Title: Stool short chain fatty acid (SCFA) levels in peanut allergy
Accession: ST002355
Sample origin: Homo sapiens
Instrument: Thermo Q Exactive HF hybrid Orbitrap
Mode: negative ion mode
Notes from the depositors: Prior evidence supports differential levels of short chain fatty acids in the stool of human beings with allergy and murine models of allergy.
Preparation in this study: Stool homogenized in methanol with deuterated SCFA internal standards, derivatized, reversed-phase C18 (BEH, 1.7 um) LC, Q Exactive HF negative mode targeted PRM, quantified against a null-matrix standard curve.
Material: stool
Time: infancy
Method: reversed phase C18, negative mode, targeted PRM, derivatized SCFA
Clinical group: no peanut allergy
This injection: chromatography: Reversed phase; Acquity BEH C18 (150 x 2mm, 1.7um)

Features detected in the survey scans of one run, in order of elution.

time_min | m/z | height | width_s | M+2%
9.95 | 174.0859 | 4.1e4 | 10 | -
9.95 | 242.1160 | 4.0e4 | 15 | -
9.95 | 257.1045 | 3.9e4 | 4 | -
9.95 | 291.1004 | 3.7e4 | 3 | -
9.95 | 203.1047 | 3.7e4 | 3 | -
9.95 | 317.1270 | 3.7e4 | 4 | -
9.97 | 160.0872 | 4.9e4 | 4 | -
9.97 | 163.0253 | 4.6e4 | 8 | -
9.97 | 154.0250 | 4.0e4 | 6 | -
9.97 | 188.0227 | 3.8e4 | 6 | -
9.99 | 324.1328 | 4.3e4 | 4 | -
9.99 | 332.1116 | 3.5e4 | 5 | -
10.00 | 346.1272 | 3.5e4 | 2 | -
10.01 | 203.9363 | 4.8e4 | 16 | -
10.01 | 345.1320 | 4.3e4 | 2 | -
10.01 | 175.9587 | 3.6e4 | 8 | -
10.01 | 188.0673 | 4.2e4 | 1 | -
10.01 | 350.1486 | 4.1e4 | 5 | -
10.01 | 172.0721 | 4.0e4 | 3 | -
10.01 | 268.1319 | 3.6e4 | 3 | -
10.02 | 319.1063 | 4.4e4 | 3 | -
10.02 | 167.0930 | 4.3e4 | 4 | -
10.02 | 233.9846 | 4.1e4 | 15 | -
10.02 | 214.0923 | 4.0e4 | 3 | -
10.02 | 313.1421 | 3.9e4 | 3 | -
10.02 | 360.1332 | 3.7e4 | 4 | -
10.02 | 334.1272 | 3.4e4 | 3 | -
10.03 | 305.1370 | 4.8e4 | 18 | -
10.03 | 269.0897 | 4.4e4 | 3 | -
10.03 | 329.1371 | 4.0e4 | 6 | -
10.03 | 176.0225 | 3.6e4 | 2 | -
10.03 | 175.0811 | 4.1e4 | 3 | -
10.03 | 268.1207 | 3.9e4 | 2 | -
10.03 | 165.0298 | 4.0e4 | 9 | -
10.04 | 180.0884 | 4.9e4 | 5 | -
10.04 | 174.0859 | 4.6e4 | 2 | -
10.04 | 199.0835 | 4.5e4 | 2 | -
10.04 | 315.1327 | 3.9e4 | 10 | -
10.04 | 320.1374 | 3.8e4 | 3 | -
10.04 | 251.0901 | 3.6e4 | 3 | -
10.04 | 233.9307 | 3.8e4 | 2 | -
10.04 | 184.9154 | 3.7e4 | 4 | -
10.06 | 302.1260 | 4.0e4 | 4 | -
10.06 | 346.1271 | 5.0e4 | 5 | -
10.06 | 156.0770 | 4.6e4 | 6 | -
10.06 | 255.1102 | 4.4e4 | 5 | -
10.06 | 310.1168 | 4.1e4 | 6 | -
10.06 | 230.0785 | 3.9e4 | 2 | -
10.06 | 188.0227 | 3.7e4 | 1 | -
10.08 | 210.0517 | 4.9e4 | 5 | -
10.08 | 189.0606 | 4.6e4 | 23 | -
10.08 | 213.0628 | 4.4e4 | 4 | -
10.08 | 150.0300 | 4.0e4 | 3 | -
10.08 | 241.0499 | 3.3e4 | 8 | -
10.08 | 153.0490 | 5.1e4 | 13 | -
10.08 | 177.0663 | 4.9e4 | 28 | -
10.08 | 268.1206 | 4.6e4 | 6 | -
10.08 | 321.1319 | 4.5e4 | 10 | -
10.08 | 201.0970 | 4.1e4 | 9 | -
10.09 | 209.0830 | 5.0e4 | 9 | -
10.09 | 161.0654 | 4.6e4 | 10 | -
10.09 | 269.0897 | 4.5e4 | 3 | -
10.09 | 231.0631 | 4.3e4 | 4 | -
10.09 | 163.0982 | 4.1e4 | 4 | -
10.09 | 279.1213 | 4.0e4 | 9 | -
10.09 | 221.0871 | 4.0e4 | 4 | -
10.09 | 303.1114 | 4.0e4 | 3 | -
10.09 | 198.0669 | 3.7e4 | 3 | -
10.09 | 318.1110 | 3.5e4 | 4 | -
10.10 | 190.0384 | 4.9e4 | 26 | -
10.10 | 161.0115 | 4.1e4 | 6 | -
10.12 | 326.1879 | 3.6e4 | 1 | -
10.14 | 349.1172 | 5.0e4 | 10 | -
10.14 | 329.1370 | 5.1e4 | 5 | -
10.14 | 293.1008 | 4.7e4 | 7 | -
10.14 | 268.1056 | 4.6e4 | 13 | -
10.14 | 380.1594 | 4.5e4 | 5 | -
10.14 | 254.0687 | 4.4e4 | 11 | -
10.14 | 367.1277 | 4.4e4 | 17 | -
10.14 | 162.0858 | 4.1e4 | 3 | -
10.14 | 354.1437 | 4.0e4 | 4 | -
10.14 | 299.1011 | 3.9e4 | 3 | -
10.14 | 167.0931 | 3.6e4 | 3 | -
10.15 | 199.0834 | 4.7e4 | 6 | -
10.15 | 188.0673 | 4.1e4 | 5 | -
10.15 | 180.0884 | 4.1e4 | 6 | -
10.15 | 323.1265 | 3.6e4 | 2 | -
10.16 | 174.0859 | 4.4e4 | 8 | -
10.16 | 341.1118 | 3.7e4 | 2 | -
10.17 | 160.0872 | 5.0e4 | 6 | -
10.17 | 263.0789 | 4.5e4 | 4 | -
10.19 | 255.1102 | 5.0e4 | 14 | -
10.19 | 332.1116 | 4.0e4 | 4 | -
10.20 | 150.0300 | 5.2e4 | 4 | -
10.20 | 161.0559 | 4.5e4 | 5 | -
10.20 | 212.9827 | 4.0e4 | 9 | -
10.20 | 175.9587 | 3.7e4 | 3 | -
10.21 | 229.1205 | 5.1e4 | 12 | -
10.21 | 244.1031 | 4.7e4 | 2 | -
10.21 | 172.0721 | 4.5e4 | 10 | -
10.21 | 175.0507 | 4.4e4 | 4 | -
10.21 | 313.1421 | 3.9e4 | 2 | -
10.23 | 203.9371 | 4.9e4 | 10 | -
10.23 | 269.0899 | 3.8e4 | 2 | -
10.23 | 301.1420 | 3.9e4 | 2 | -
10.24 | 341.1119 | 3.8e4 | 2 | -
10.25 | 221.0871 | 4.4e4 | 4 | -
10.26 | 159.0402 | 4.9e4 | 7 | -
10.26 | 166.0250 | 4.5e4 | 3 | -
10.26 | 161.0114 | 4.4e4 | 6 | -
10.26 | 315.1327 | 4.0e4 | 5 | -
10.28 | 326.1011 | 4.7e4 | 6 | -
10.28 | 174.0859 | 4.3e4 | 5 | -
10.28 | 156.0770 | 4.3e4 | 9 | -
10.28 | 281.0900 | 4.2e4 | 4 | -
10.28 | 313.1422 | 4.0e4 | 3 | -
10.30 | 381.1434 | 3.9e4 | 3 | -
10.31 | 277.1844 | 4.9e4 | 24 | -
10.34 | 352.1278 | 5.1e4 | 9 | -
10.34 | 311.1689 | 4.7e4 | 12 | -
10.34 | 168.0559 | 4.3e4 | 7 | -
10.34 | 318.1111 | 4.9e4 | 4 | -
10.34 | 261.0743 | 4.9e4 | 3 | -
10.34 | 214.0924 | 4.9e4 | 3 | -
10.34 | 227.0574 | 4.8e4 | 7 | -
10.34 | 154.0250 | 4.7e4 | 5 | -
10.35 | 380.1593 | 5.0e4 | 7 | -
10.35 | 281.0795 | 4.8e4 | 8 | -
10.35 | 274.1313 | 4.6e4 | 4 | -
10.35 | 262.1312 | 4.3e4 | 2 | -
10.35 | 332.1377 | 4.3e4 | 5 | -
10.35 | 290.1010 | 4.2e4 | 3 | -
10.36 | 244.1032 | 5.1e4 | 8 | -
10.36 | 201.0970 | 4.8e4 | 5 | -
10.36 | 332.1116 | 4.6e4 | 4 | -
10.36 | 311.1013 | 5.0e4 | 6 | -
10.38 | 165.0297 | 4.9e4 | 1 | -
10.40 | 329.1370 | 5.1e4 | 22 | -
10.40 | 230.0875 | 4.7e4 | 3 | -
10.40 | 211.0390 | 3.9e4 | 2 | -
10.40 | 344.1478 | 5.0e4 | 10 | -
10.40 | 263.1152 | 5.0e4 | 4 | -
10.40 | 161.0559 | 4.9e4 | 9 | -
10.40 | 174.0859 | 4.9e4 | 3 | -
10.40 | 285.1218 | 4.7e4 | 3 | -
10.40 | 172.0721 | 4.3e4 | 2 | -
10.42 | 311.1688 | 4.6e4 | 3 | -
10.44 | 279.1214 | 4.6e4 | 4 | -
10.44 | 175.0811 | 4.2e4 | 5 | -
10.44 | 354.1437 | 4.0e4 | 2 | -
10.46 | 296.9980 | 3.8e4 | 3 | -
10.46 | 303.1114 | 4.9e4 | 16 | -
10.47 | 212.9827 | 5.2e4 | 7 | -
10.47 | 320.1375 | 4.3e4 | 6 | -
10.47 | 302.1260 | 3.9e4 | 3 | -
10.49 | 346.1271 | 5.0e4 | 4 | -
10.49 | 318.1111 | 4.8e4 | 6 | -
10.49 | 268.1206 | 4.8e4 | 6 | -
10.49 | 285.1221 | 4.8e4 | 6 | -
10.50 | 177.0663 | 5.1e4 | 9 | -
10.50 | 261.0742 | 4.8e4 | 6 | -
10.51 | 356.1479 | 5.1e4 | 6 | -
10.51 | 159.9785 | 4.9e4 | 9 | -
10.51 | 345.1321 | 4.8e4 | 18 | -
10.51 | 340.1528 | 4.7e4 | 5 | -
10.52 | 281.0795 | 5.0e4 | 10 | -
10.52 | 334.1172 | 4.9e4 | 5 | -
10.52 | 175.0508 | 4.7e4 | 4 | -
10.52 | 349.1533 | 4.6e4 | 9 | -
10.53 | 188.0674 | 4.7e4 | 5 | -
10.54 | 263.1264 | 4.6e4 | 5 | -
10.55 | 233.1546 | 5.1e4 | 10 | -
10.55 | 381.1434 | 5.1e4 | 3 | -
10.55 | 392.1595 | 4.9e4 | 6 | -
10.55 | 320.1374 | 4.7e4 | 5 | -
10.55 | 175.0812 | 4.3e4 | 3 | -
10.56 | 326.1879 | 4.8e4 | 10 | -
10.57 | 301.1420 | 4.5e4 | 6 | -
10.57 | 338.1487 | 3.7e4 | 5 | -
10.57 | 285.1220 | 5.1e4 | 3 | -
10.57 | 237.0630 | 4.6e4 | 2 | -
10.57 | 151.0252 | 4.5e4 | 4 | -
10.58 | 350.1374 | 4.6e4 | 5 | -
10.58 | 345.1323 | 4.2e4 | 6 | -
10.58 | 161.0115 | 3.8e4 | 2 | -
10.59 | 213.0541 | 3.5e4 | 3 | -
10.60 | 356.1481 | 4.8e4 | 4 | -
10.60 | 261.0741 | 4.7e4 | 3 | -
10.60 | 293.1008 | 4.6e4 | 4 | -
10.60 | 165.0298 | 4.4e4 | 6 | -
10.60 | 203.9363 | 3.6e4 | 3 | -
10.61 | 319.1427 | 3.5e4 | 4 | -
10.61 | 164.9467 | 4.3e4 | 9 | -
10.61 | 349.1273 | 3.6e4 | 2 | -
10.62 | 184.9154 | 4.6e4 | 6 | -
10.63 | 163.0982 | 4.4e4 | 3 | -
10.63 | 310.1166 | 3.9e4 | 2 | -
10.63 | 381.1434 | 3.8e4 | 2 | -
10.63 | 299.1012 | 3.7e4 | 1 | -
10.63 | 383.1592 | 3.4e4 | 2 | -
10.63 | 254.0899 | 4.7e4 | 6 | -
10.63 | 334.1169 | 3.9e4 | 2 | -
10.64 | 268.1206 | 4.1e4 | 4 | -
10.64 | 340.1529 | 4.4e4 | 4 | -
10.64 | 332.1379 | 4.3e4 | 3 | -
10.65 | 231.0632 | 4.7e4 | 4 | -
10.65 | 343.1274 | 4.3e4 | 2 | -
10.65 | 211.0390 | 4.5e4 | 16 | -
10.66 | 168.0560 | 4.3e4 | 3 | -
10.66 | 210.0517 | 4.3e4 | 7 | -
10.67 | 159.9785 | 4.3e4 | 4 | -
10.68 | 277.0094 | 4.5e4 | 7 | -
10.68 | 176.0225 | 4.1e4 | 3 | -
10.72 | 263.1263 | 5.0e4 | 6 | -
10.72 | 317.1005 | 4.9e4 | 2 | -
10.72 | 233.9845 | 4.7e4 | 10 | -
10.72 | 182.0928 | 4.9e4 | 10 | -
10.72 | 304.1165 | 4.9e4 | 5 | -
10.72 | 326.1011 | 4.7e4 | 11 | -
10.73 | 349.1171 | 5.0e4 | 12 | -
10.73 | 263.0789 | 5.0e4 | 13 | -
10.73 | 358.1272 | 4.6e4 | 3 | -
10.73 | 274.1312 | 4.5e4 | 8 | -
10.73 | 264.0740 | 4.3e4 | 4 | -
10.76 | 233.1545 | 4.5e4 | 3 | -
10.78 | 227.0573 | 4.7e4 | 4 | -
10.78 | 338.1486 | 4.6e4 | 3 | -
10.79 | 321.1318 | 5.1e4 | 6 | -
10.79 | 166.0250 | 5.0e4 | 2 | -
10.79 | 285.1220 | 5.0e4 | 2 | -
10.79 | 184.9154 | 3.8e4 | 4 | -
10.79 | 210.0516 | 5.0e4 | 3 | -
10.79 | 341.1117 | 5.0e4 | 3 | -
10.82 | 360.1332 | 5.1e4 | 5 | -
10.82 | 212.9827 | 4.6e4 | 3 | -
10.82 | 319.1427 | 4.5e4 | 4 | -
10.82 | 163.0983 | 4.7e4 | 2 | -
10.83 | 310.1169 | 5.1e4 | 6 | -
10.83 | 168.0560 | 5.0e4 | 5 | -
10.83 | 177.0663 | 4.8e4 | 7 | -
10.83 | 338.1487 | 4.7e4 | 2 | -
10.83 | 233.9846 | 4.5e4 | 5 | -
10.83 | 360.1430 | 4.3e4 | 4 | -
10.83 | 219.0714 | 4.0e4 | 3 | -
10.85 | 182.0928 | 5.1e4 | 5 | -
10.85 | 161.0712 | 4.9e4 | 4 | -
10.85 | 216.0776 | 4.8e4 | 3 | -
10.85 | 231.0631 | 4.6e4 | 4 | -
10.85 | 340.1277 | 4.3e4 | 4 | -
10.86 | 251.0928 | 4.8e4 | 5 | -
10.86 | 356.1481 | 4.4e4 | 6 | -
10.86 | 176.0225 | 4.3e4 | 4 | -
10.86 | 332.1379 | 4.3e4 | 6 | -
10.87 | 344.1478 | 4.7e4 | 2 | -
10.87 | 302.1261 | 4.6e4 | 4 | -
10.89 | 164.9467 | 4.5e4 | 5 | -
10.89 | 170.0352 | 4.4e4 | 2 | -
10.89 | 245.0682 | 4.1e4 | 2 | -
10.89 | 188.0674 | 3.7e4 | 3 | -
10.90 | 221.0871 | 4.0e4 | 4 | -
10.91 | 274.1312 | 4.8e4 | 6 | -
10.91 | 358.1273 | 4.1e4 | 4 | -
10.92 | 282.1000 | 5.0e4 | 3 | -
10.92 | 320.1375 | 4.5e4 | 6 | -
10.93 | 291.1003 | 3.9e4 | 4 | -
10.93 | 263.1263 | 4.0e4 | 4 | -
10.93 | 296.1003 | 3.7e4 | 2 | -
10.94 | 268.1206 | 4.7e4 | 4 | -
10.94 | 313.1421 | 4.2e4 | 4 | -
10.94 | 183.0769 | 3.6e4 | 3 | -
10.94 | 231.1077 | 3.5e4 | 4 | -
10.95 | 263.1151 | 4.9e4 | 5 | -
10.95 | 226.0922 | 4.3e4 | 3 | -
10.95 | 281.0901 | 4.1e4 | 3 | -
10.95 | 363.1437 | 3.9e4 | 4 | -
